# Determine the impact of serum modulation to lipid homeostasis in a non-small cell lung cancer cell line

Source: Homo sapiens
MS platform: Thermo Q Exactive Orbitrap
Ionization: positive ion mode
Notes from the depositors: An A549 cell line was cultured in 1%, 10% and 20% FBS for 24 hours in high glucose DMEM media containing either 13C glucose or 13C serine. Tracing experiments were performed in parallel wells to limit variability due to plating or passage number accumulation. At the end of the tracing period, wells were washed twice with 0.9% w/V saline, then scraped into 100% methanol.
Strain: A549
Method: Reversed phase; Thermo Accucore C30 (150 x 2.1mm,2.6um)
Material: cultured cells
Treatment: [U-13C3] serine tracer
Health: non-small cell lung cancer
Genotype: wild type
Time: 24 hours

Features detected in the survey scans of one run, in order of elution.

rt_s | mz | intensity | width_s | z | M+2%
1056 | 1122.323 | 5.3e5 | 7 | 2 | -
1056 | 823.525 | 4.1e5 | 12 | - | -
1056 | 751.526 | 1.7e5 | 10 | - | -
1056 | 1162.795 | 1.7e5 | 14 | 2 | -
1056 | 322.174 | 1.6e5 | 15 | - | -
1056 | 1136.835 | 1.4e5 | 4 | - | -
1056 | 399.249 | 1.2e5 | 4 | - | -
1056 | 1133.815 | 6.6e5 | 7 | 2 | -
1056 | 779.540 | 3.3e5 | 7 | - | -
1056 | 752.556 | 2.2e5 | 15 | - | -
1056 | 521.502 | 1.5e5 | 6 | - | -
1056 | 1107.832 | 1.3e5 | 6 | - | -
1056 | 763.583 | 1.0e5 | 5 | - | -
1057 | 768.041 | 6.4e5 | 12 | 1 | -
1057 | 848.535 | 3.5e5 | 19 | - | -
1057 | 664.489 | 2.4e5 | 7 | - | -
1057 | 848.628 | 2.1e5 | 30 | - | -
1057 | 615.449 | 1.1e5 | 6 | - | -
1057 | 761.217 | 1.1e5 | 4 | - | -
1058 | 731.597 | 4.1e5 | 9 | - | -
1058 | 1158.322 | 2.8e5 | 5 | 2 | -
1058 | 722.554 | 2.7e5 | 3 | - | -
1058 | 1145.312 | 2.4e5 | 3 | 2 | -
1058 | 684.567 | 2.1e5 | 5 | - | -
1058 | 520.507 | 2.1e5 | 5 | - | -
1058 | 812.516 | 2.1e5 | 7 | - | -
1058 | 749.294 | 2.0e5 | 5 | - | -
1058 | 590.227 | 1.5e5 | 14 | - | -
1058 | 710.509 | 1.5e5 | 4 | - | -
1058 | 556.440 | 1.3e5 | 24 | - | -
1058 | 769.555 | 4.9e5 | 9 | - | -
1058 | 928.587 | 4.3e5 | 6 | 1 | -
1058 | 820.522 | 4.0e5 | 9 | 1 | -
1058 | 682.560 | 3.6e5 | 7 | - | -
1058 | 1135.831 | 3.2e5 | 10 | 2 | -
1058 | 687.200 | 2.4e5 | 18 | - | -
1058 | 675.506 | 2.1e5 | 52 | - | -
1058 | 665.495 | 1.8e5 | 5 | - | -
1058 | 776.576 | 1.5e5 | 11 | - | -
1058 | 753.559 | 1.4e5 | 7 | - | -
1058 | 742.061 | 1.2e5 | 5 | - | -
1059 | 780.044 | 2.3e5 | 12 | - | -
1059 | 732.272 | 1.8e5 | 4 | - | -
1059 | 704.209 | 1.5e5 | 9 | - | -
1059 | 756.039 | 1.3e5 | 6 | - | -
1059 | 613.162 | 1.2e5 | 11 | - | -
1059 | 865.526 | 1.2e5 | 5 | - | -
1059 | 332.330 | 1.1e5 | 4 | - | -
1059 | 819.336 | 5.8e5 | 5 | - | -
1059 | 1147.327 | 4.5e5 | 9 | 2 | -
1059 | 666.496 | 2.2e5 | 9 | - | -
1059 | 849.540 | 2.0e5 | 6 | - | -
1059 | 1172.335 | 1.7e5 | 8 | - | -
1059 | 705.524 | 1.7e5 | 12 | - | -
1059 | 425.309 | 1.2e5 | 9 | - | -
1059 | 315.194 | 1.1e5 | 5 | - | -
1060 | 746.499 | 2.9e5 | 7 | - | -
1060 | 743.577 | 2.7e5 | 4 | - | -
1060 | 812.595 | 2.6e5 | 9 | - | -
1060 | 417.729 | 1.9e5 | 60 | - | -
1060 | 222.427 | 1.9e5 | 18 | - | -
1060 | 777.232 | 1.7e5 | 47 | - | -
1060 | 600.467 | 1.4e5 | 37 | - | -
1060 | 333.299 | 1.1e5 | 27 | - | -
1060 | 834.235 | 1.1e5 | 3 | - | -
1060 | 813.521 | 8.9e4 | 3 | - | -
1060 | 794.549 | 8.9e4 | 3 | - | -
1060 | 782.061 | 4.3e5 | 8 | - | -
1060 | 705.560 | 2.5e5 | 6 | - | -
1060 | 838.508 | 1.8e5 | 6 | - | -
1060 | 371.325 | 1.4e5 | 17 | - | -
1061 | 1160.840 | 2.3e5 | 7 | - | -
1061 | 718.594 | 1.5e5 | 8 | - | -
1062 | 702.542 | 4.8e5 | 18 | - | -
1062 | 581.491 | 4.5e5 | 7 | 1 | -
1062 | 788.554 | 2.8e5 | 8 | - | -
1062 | 778.571 | 2.6e5 | 15 | 1 | -
1062 | 814.491 | 1.8e5 | 16 | - | -
1062 | 847.543 | 1.8e5 | 9 | - | -
1062 | 1176.302 | 1.5e5 | 6 | - | -
1062 | 1171.328 | 1.5e5 | 9 | - | -
1062 | 523.599 | 1.5e5 | 2 | - | -
1062 | 636.495 | 2.6e5 | 8 | - | -
1062 | 834.218 | 1.5e5 | 3 | - | -
1062 | 1129.297 | 1.1e5 | 5 | - | -
1062 | 221.635 | 9.3e4 | 13 | - | -
1063 | 718.565 | 1.5e5 | 7 | - | -
1063 | 753.523 | 1.3e5 | 5 | - | -
1063 | 1136.836 | 1.3e5 | 3 | - | -
1063 | 549.486 | 6.3e5 | 7 | 1 | -
1063 | 712.487 | 3.7e5 | 7 | 1 | 55
1063 | 846.537 | 2.8e5 | 11 | - | -
1063 | 793.050 | 2.7e5 | 10 | - | -
1063 | 728.559 | 1.5e5 | 14 | - | -
1063 | 484.347 | 1.4e5 | 16 | - | -
1063 | 519.137 | 9.5e4 | 3 | - | -
1064 | 782.060 | 3.3e5 | 4 | - | -
1064 | 814.569 | 1.5e5 | 7 | - | -
1064 | 670.241 | 1.4e5 | 19 | - | -
1064 | 806.060 | 1.3e5 | 4 | - | -
